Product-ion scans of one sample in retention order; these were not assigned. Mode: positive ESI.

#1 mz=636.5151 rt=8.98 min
171.101  14.5%
189.114  19.9%
295.189  18.3%
339.278  13.2%
341.302  12.9%
395.364  77.1%
396.366  37.3%
413.378  100.0%
414.379  35.4%
415.385  15.8%
583.472  15.8%
584.475  20.9%
601.480  17.0%
633.444  26.0%

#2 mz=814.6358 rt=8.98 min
155.130  17.2%
228.139  11.3%
260.237  12.5%
350.334  15.2%
365.131  11.7%
467.367  12.1%
473.374  11.3%
652.587  100.0%
653.589  73.8%
805.049  11.3%
811.537  13.7%
812.602  11.3%
813.094  11.7%
814.645  32.8%

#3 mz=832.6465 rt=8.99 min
260.238  8.5%
261.221  12.9%
278.246  23.9%
309.276  13.2%
337.101  14.7%
517.392  9.0%
634.579  11.4%
652.584  100.0%
653.591  40.6%
654.594  8.2%
815.651  8.2%
828.617  10.7%
829.596  11.9%
830.610  8.0%

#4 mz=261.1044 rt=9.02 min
107.968  64.7%
118.964  64.7%
203.213  70.6%
207.140  47.1%
225.141  55.9%
227.166  100.0%
259.095  41.2%
259.119  61.8%

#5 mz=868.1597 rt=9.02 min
115.112  18.1%
117.091  12.0%
173.150  22.2%
185.132  10.9%
231.194  10.9%
295.258  7.0%
411.347  7.2%
864.621  7.2%
864.697  11.1%
865.619  10.2%
866.230  7.2%
866.566  7.4%
866.618  13.7%
868.155  100.0%

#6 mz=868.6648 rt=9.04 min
115.111  34.0%
117.091  22.2%
173.153  38.1%
175.133  21.6%
256.161  15.5%
309.277  26.3%
365.135  20.1%
405.318  20.6%
564.407  18.0%
864.622  21.1%
865.684  20.1%
866.116  14.9%
866.666  14.9%
868.658  100.0%

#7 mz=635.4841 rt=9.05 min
115.108  11.3%
117.092  16.2%
175.133  13.9%
211.093  11.6%
283.257  18.6%
291.213  10.8%
427.387  9.5%
618.453  15.7%
626.982  12.1%
627.477  12.1%
632.503  15.7%
633.458  15.5%
633.516  13.1%
635.487  100.0%

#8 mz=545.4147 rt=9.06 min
167.084  6.6%
195.138  6.6%
203.144  6.9%
234.088  7.2%
241.170  6.2%
255.238  8.2%
260.262  7.2%
261.143  6.6%
337.101  6.9%
375.240  8.2%
519.829  7.2%
543.397  10.8%
543.495  7.9%
545.412  100.0%

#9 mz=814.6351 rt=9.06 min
109.100  9.9%
119.084  15.8%
143.088  7.9%
227.127  12.5%
278.238  9.2%
283.267  9.9%
284.260  10.7%
365.133  13.2%
366.139  9.7%
634.573  8.6%
652.588  100.0%
653.590  26.7%
810.710  7.9%
814.643  15.8%

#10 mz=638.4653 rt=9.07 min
115.111  11.6%
173.151  9.1%
175.133  11.6%
279.194  9.1%
357.282  9.3%
626.977  18.2%
627.259  8.8%
627.478  16.9%
628.979  8.8%
629.943  14.1%
635.489  95.2%
635.991  100.0%
636.492  63.9%
638.464  74.8%

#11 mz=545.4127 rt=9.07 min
93.069  4.1%
99.041  4.7%
124.085  4.7%
161.104  4.3%
165.134  4.1%
177.110  4.3%
185.113  4.1%
187.052  4.3%
261.140  7.9%
331.222  4.5%
343.277  4.3%
543.396  4.5%
543.445  4.7%
545.416  100.0%

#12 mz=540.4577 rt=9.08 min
109.065  14.7%
139.073  23.5%
145.103  18.2%
151.074  100.0%
152.075  23.2%
163.111  22.8%
164.111  13.5%
181.123  46.3%
203.141  17.8%
221.154  77.2%
222.155  23.2%
239.164  39.0%
343.314  14.3%
537.577  15.1%

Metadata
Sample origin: Homo sapiens
Acquired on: maXis
Preparation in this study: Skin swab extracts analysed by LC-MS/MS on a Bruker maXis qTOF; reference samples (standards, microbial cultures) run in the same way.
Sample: material: skin swab
Dataset: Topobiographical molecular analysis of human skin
